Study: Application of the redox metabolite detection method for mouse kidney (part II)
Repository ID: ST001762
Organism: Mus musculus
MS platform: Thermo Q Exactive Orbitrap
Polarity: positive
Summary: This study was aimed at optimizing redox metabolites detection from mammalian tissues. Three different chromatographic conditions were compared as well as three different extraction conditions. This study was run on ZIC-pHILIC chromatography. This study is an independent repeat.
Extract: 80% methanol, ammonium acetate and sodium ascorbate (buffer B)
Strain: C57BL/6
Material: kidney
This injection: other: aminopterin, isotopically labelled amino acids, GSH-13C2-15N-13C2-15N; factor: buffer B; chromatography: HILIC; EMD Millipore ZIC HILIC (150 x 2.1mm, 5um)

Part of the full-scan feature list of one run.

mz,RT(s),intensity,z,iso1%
137.096,452,3.8e4,-,-
334.186,453,2.0e5,1,21
191.105,453,1.7e5,-,-
115.123,453,1.5e5,-,-
273.217,453,5.5e4,-,-
304.899,453,5.1e4,-,-
202.922,453,4.7e4,-,-
432.238,453,4.6e4,-,-
473.321,453,4.3e4,-,-
210.089,453,4.1e4,-,-
186.944,453,3.7e4,-,-
181.122,453,3.6e4,-,-
147.080,455,3.8e4,-,-
241.154,456,2.5e5,-,-
214.119,456,1.2e5,-,-
291.118,456,9.7e4,-,-
162.929,456,6.4e4,-,-
396.916,456,5.8e4,-,-
197.975,456,4.9e4,-,-
420.198,456,4.6e4,-,-
117.960,456,4.2e4,-,-
131.086,456,3.4e4,-,-
275.160,458,3.0e5,-,-
269.149,458,1.8e5,-,-
218.988,458,1.0e5,-,-
260.160,458,9.0e4,-,-
218.114,458,7.1e4,-,-
402.169,458,4.5e4,-,-
240.969,458,4.3e4,-,-
120.066,458,3.9e4,-,-
175.071,459,9.6e4,-,-
238.180,459,5.1e4,-,-
318.154,459,4.3e4,-,-
111.117,459,3.6e4,-,-
314.182,461,9.0e4,-,-
371.101,461,4.3e4,-,-
193.159,461,3.8e4,-,-
174.149,461,3.5e4,-,-
276.144,462,1.4e5,-,-
224.059,462,1.0e5,-,-
189.087,462,9.1e4,-,-
219.134,462,7.1e4,-,-
140.959,462,6.1e4,-,-
230.102,462,5.9e4,-,-
444.332,462,3.6e4,-,-
122.081,464,4.0e5,-,-
279.101,464,3.2e5,-,-
132.102,464,2.3e5,-,-
231.170,464,9.0e4,-,-
118.123,464,8.7e4,-,-
380.868,464,5.7e4,-,-
141.029,464,5.7e4,-,-
157.170,464,3.7e4,-,-
199.123,464,3.7e4,-,-
74.060,464,3.4e4,-,-
255.134,465,1.7e5,-,-
376.898,465,7.6e4,-,-
118.068,465,4.0e4,-,-
685.203,465,4.0e4,-,-
366.133,467,1.6e5,-,-
80.948,467,1.4e5,-,-
270.958,467,5.2e4,-,-
82.945,467,4.6e4,-,-
403.306,467,4.3e4,-,-
145.122,467,3.9e4,-,-
144.066,468,1.7e5,-,-
242.066,468,1.1e5,-,-
202.071,468,7.2e4,-,-
205.090,468,3.7e4,-,-
229.154,470,3.2e5,-,-
261.108,470,2.4e5,-,-
220.082,470,1.5e5,-,-
190.144,470,7.5e4,-,-
191.111,470,6.5e4,-,-
222.112,470,6.5e4,-,-
254.175,470,6.3e4,-,-
298.922,470,6.1e4,-,-
238.967,471,1.6e5,-,-
262.129,471,8.4e4,-,-
296.925,471,8.0e4,-,-
177.091,471,7.4e4,-,-
280.162,471,6.2e4,-,-
238.092,471,6.0e4,-,-
260.074,473,3.0e5,-,-
136.062,473,2.0e5,-,-
396.986,473,1.5e5,-,-
393.095,473,1.5e5,-,-
139.112,473,1.3e5,-,-
409.183,473,1.1e5,-,-
260.149,473,1.1e5,-,-
283.985,473,1.1e5,-,-
185.055,473,1.0e5,-,-
371.316,473,9.2e4,-,-
165.049,473,8.2e4,-,-
612.182,473,8.0e4,-,-
155.118,473,7.5e4,-,-
85.028,473,6.5e4,-,-
260.053,473,5.9e4,-,-
308.279,473,5.4e4,-,-
252.123,473,4.3e4,-,-
